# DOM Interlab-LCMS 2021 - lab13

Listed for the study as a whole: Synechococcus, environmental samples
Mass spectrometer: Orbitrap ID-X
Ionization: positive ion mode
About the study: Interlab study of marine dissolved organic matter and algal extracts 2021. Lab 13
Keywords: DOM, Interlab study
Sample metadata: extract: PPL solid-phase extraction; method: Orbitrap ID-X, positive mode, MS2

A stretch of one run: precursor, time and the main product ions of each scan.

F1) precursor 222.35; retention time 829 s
222.35 100
112.08 15
173.54 15
222.41 11
153.15 10
113.08 6
181.17 6
163.20 4
58.12 4
167.67 4
58.80 4
88.95 4
140.10 4
65.21 4
75.98 4
99.16 3
100.86 3
68.68 3
56.62 3
86.37 3
111.59 3
60.72 3

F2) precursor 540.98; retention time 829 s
327.53 100
133.22 89
89.15 89
328.53 22
177.29 21
540.98 15
130.22 9
134.22 6
239.39 5
90.15 5
523.94 5
283.46 5
221.36 4
87.13 4
173.54 2
524.94 2
178.29 2
195.32 2

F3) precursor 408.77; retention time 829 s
195.32 100
89.15 41
133.22 26
196.32 8
177.29 6
151.25 5
107.18 4
391.73 3

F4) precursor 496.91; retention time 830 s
283.46 100
89.15 57
133.22 48
284.46 16
177.29 15
496.91 7
130.22 5
479.87 5
195.32 4
239.39 4
134.22 3
480.87 2
90.15 2

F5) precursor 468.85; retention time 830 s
283.46 100
89.15 76
133.22 56
177.29 17
284.46 12
451.81 10
239.39 9
173.55 7
109.21 6
468.85 5
95.18 4
195.32 4
468.80 4
71.16 3
123.24 3
134.22 3
135.25 3
419.73 3
173.54 3
130.22 3

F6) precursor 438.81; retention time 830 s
239.39 100
89.15 54
133.22 46
403.70 9
240.39 8
177.29 8
130.22 6
421.77 6
195.32 4
173.54 4
151.25 4
404.70 3
211.36 3
134.22 2

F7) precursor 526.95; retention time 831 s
327.53 100
133.22 73
89.15 72
177.29 19
328.53 19
526.95 14
173.54 6
134.22 5
283.46 4
221.36 4
509.91 4
239.39 4
90.15 3
510.91 3
130.22 3
178.29 2
527.04 2
109.21 2

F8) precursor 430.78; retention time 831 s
349.62 100
381.68 97
335.63 95
331.59 86
81.15 59
95.18 54
303.57 50
109.21 44
367.65 42
321.60 30
135.25 23
363.65 23
350.62 22
382.68 21
83.17 21
97.20 20
123.24 20
305.59 20
413.74 16
430.75 9
353.65 8
368.65 7

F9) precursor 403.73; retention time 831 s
148.22 100
165.27 49
281.57 25
403.73 23
147.24 14
282.56 11
105.14 9
149.23 6
173.55 6
282.58 5
127.20 4
166.27 3
173.54 2
95.18 2
403.76 2
403.66 2

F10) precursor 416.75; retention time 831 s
335.59 100
353.62 99
213.32 83
367.65 35
317.56 30
307.57 26
173.54 25
354.62 23
336.59 17
81.15 16
95.18 16
109.21 14
123.20 13
111.15 13
279.54 12
169.25 10
368.65 7
416.73 6
399.71 5
396.91 4
136.87 4
260.79 4

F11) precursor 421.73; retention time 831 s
421.71 100
195.32 43
89.15 34
133.22 16
83.17 16
199.31 12
237.36 12
239.39 11
265.42 9
109.21 8
87.13 7
173.27 7
173.54 7
95.18 7
365.57 7
71.16 6
127.24 6
403.70 6
146.85 5
146.84 5
341.85 4
300.17 3

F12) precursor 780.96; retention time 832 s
173.54 100
359.38 20
415.45 14
114.19 11
167.22 11
345.32 10
552.13 10
489.54 10
299.36 10
289.31 9
771.03 9
592.59 8
419.41 8
362.11 8
223.28 8
327.52 8
161.68 7
136.81 6
187.51 6
94.14 5
112.26 5
128.75 5

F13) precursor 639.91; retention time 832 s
639.92 100
565.81 72
566.81 31
580.84 17
173.54 15
465.69 11
607.86 9
283.54 8
504.75 6
521.77 6
581.85 5
503.74 5
480.73 4
466.69 4
608.86 3
639.98 3
95.18 2
640.05 2
522.78 2
566.86 2
220.43 2
81.15 2

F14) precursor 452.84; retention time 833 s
239.39 100
89.15 49
133.22 42
240.39 9
177.29 8
435.80 5
151.25 5
130.22 5
195.32 4

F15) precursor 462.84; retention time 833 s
171.27 100
295.56 81
215.34 77
173.54 59
259.41 54
81.15 46
227.39 34
462.82 24
173.55 23
462.79 21
89.15 20
183.32 19
109.21 18
69.14 18
123.24 18
121.22 17
147.26 16
125.22 15
427.74 14
431.74 14
360.31 11
89.11 10

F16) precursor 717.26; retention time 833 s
89.15 100
133.22 76
717.27 48
503.81 45
177.29 30
700.22 17
87.13 14
504.81 12
701.22 9
221.36 6
117.21 6
146.85 6
492.04 6
173.54 6
341.55 6
271.02 5
146.84 5
308.97 5
127.25 5
170.83 5
524.60 5
413.62 5

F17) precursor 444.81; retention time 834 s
395.71 100
363.65 86
345.62 43
349.66 40
187.32 38
95.18 30
123.24 28
81.15 27
396.71 25
377.68 24
109.21 23
427.77 19
364.65 18
201.35 17
335.63 16
215.38 15
137.27 15
83.17 14
317.60 14
381.68 13
97.20 13
135.25 12

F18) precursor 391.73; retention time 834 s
195.32 100
89.15 76
133.22 49
151.25 11
196.32 9
107.18 7
177.29 7
213.40 7
149.17 6
391.67 5
87.13 5
359.62 4
129.22 4
71.16 3
130.22 3
173.55 3
134.22 3
90.15 3

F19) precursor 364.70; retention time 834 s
151.25 100
89.15 58
71.16 13
133.22 11
85.19 9
130.22 7
152.25 6
271.53 5
347.66 3
107.18 3
103.18 3
173.55 3
69.14 2
87.17 2

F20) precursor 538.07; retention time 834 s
282.56 100
299.60 38
281.57 36
538.07 32
283.56 23
300.61 8
537.91 7
173.54 5

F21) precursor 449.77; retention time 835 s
449.77 100
241.46 36
244.40 8
243.40 6
141.27 5
109.21 4
113.17 3
449.80 3
157.24 2
81.15 2
173.54 2
123.24 2
258.43 2
121.22 2
274.44 2
433.78 2
417.75 2
146.85 2
71.16 2
95.18 2
85.19 2
149.17 2

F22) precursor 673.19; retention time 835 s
89.15 100
133.22 80
673.19 61
459.74 50
173.54 30
177.29 24
656.15 23
657.15 14
460.74 13
85.19 7
130.22 7
415.67 7
87.13 6
285.56 6
221.36 6
90.15 5
134.22 5
283.46 5
434.27 5
329.63 5
117.21 4
97.20 3

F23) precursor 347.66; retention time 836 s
71.16 100
151.25 98
89.15 96
85.19 75
103.18 24
173.54 22
69.14 17
130.22 16
133.22 15
87.17 13
113.17 9
128.23 8
97.20 7
113.24 7
347.64 6
271.53 6
347.81 5
105.13 5
171.18 4

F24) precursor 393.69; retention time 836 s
195.32 100
89.15 43
361.63 39
133.22 25
333.61 20
277.49 10
173.54 9
362.64 7
177.29 6
151.25 5
377.70 5
130.22 5
334.61 4
173.55 4
107.18 3
71.16 3
95.18 3

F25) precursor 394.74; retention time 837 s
195.32 100
89.15 44
133.22 27
196.32 7
130.22 5
151.25 5
362.64 5
107.18 5
377.70 4
177.29 4
173.54 4
334.61 3
71.16 2
173.55 2

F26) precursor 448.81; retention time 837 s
243.40 100
299.52 35
229.37 34
273.44 16
259.41 13
173.54 12
244.40 11
257.43 8
173.33 7
313.55 7
139.25 7
113.17 7
215.34 6
157.24 6
300.52 5
109.21 5
448.79 5
448.75 2
222.08 2
417.71 2
190.98 2
291.25 2

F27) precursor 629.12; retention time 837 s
89.15 100
133.22 87
629.12 57
415.67 55
177.29 29
612.08 27
173.54 14
629.00 14
613.08 11
416.67 9
130.22 9
265.46 7
85.19 7
221.36 5
87.13 5
134.22 5
285.56 4
371.59 4
329.63 4
97.20 4
283.46 3
90.15 3

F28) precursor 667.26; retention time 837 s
283.54 100
667.26 96
309.59 85
173.54 19
284.55 17
310.59 16
173.55 9
337.59 8
311.60 8
338.59 7
109.21 4
433.73 4
398.38 4
151.29 4
95.18 3
395.22 3
107.19 3
164.48 3
97.83 3
109.07 3
482.64 3
555.53 3

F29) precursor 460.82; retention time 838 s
404.61 100
348.49 38
429.75 37
460.73 30
319.58 25
405.61 23
292.37 22
347.48 20
351.64 19
347.60 19
403.60 18
203.33 15
291.37 12
121.22 11
379.66 10
259.45 10
430.75 9
83.17 9
81.15 9
95.18 9
383.70 9
419.73 6

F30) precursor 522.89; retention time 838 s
522.90 100
481.73 60
173.54 35
523.12 33
187.28 23
482.73 20
282.56 17
268.53 12
522.86 8
95.18 6
161.29 5
521.32 5
327.94 5
522.80 5
155.22 4
188.29 4
169.12 4
78.63 4
473.21 4
279.98 4
427.74 4
208.46 4
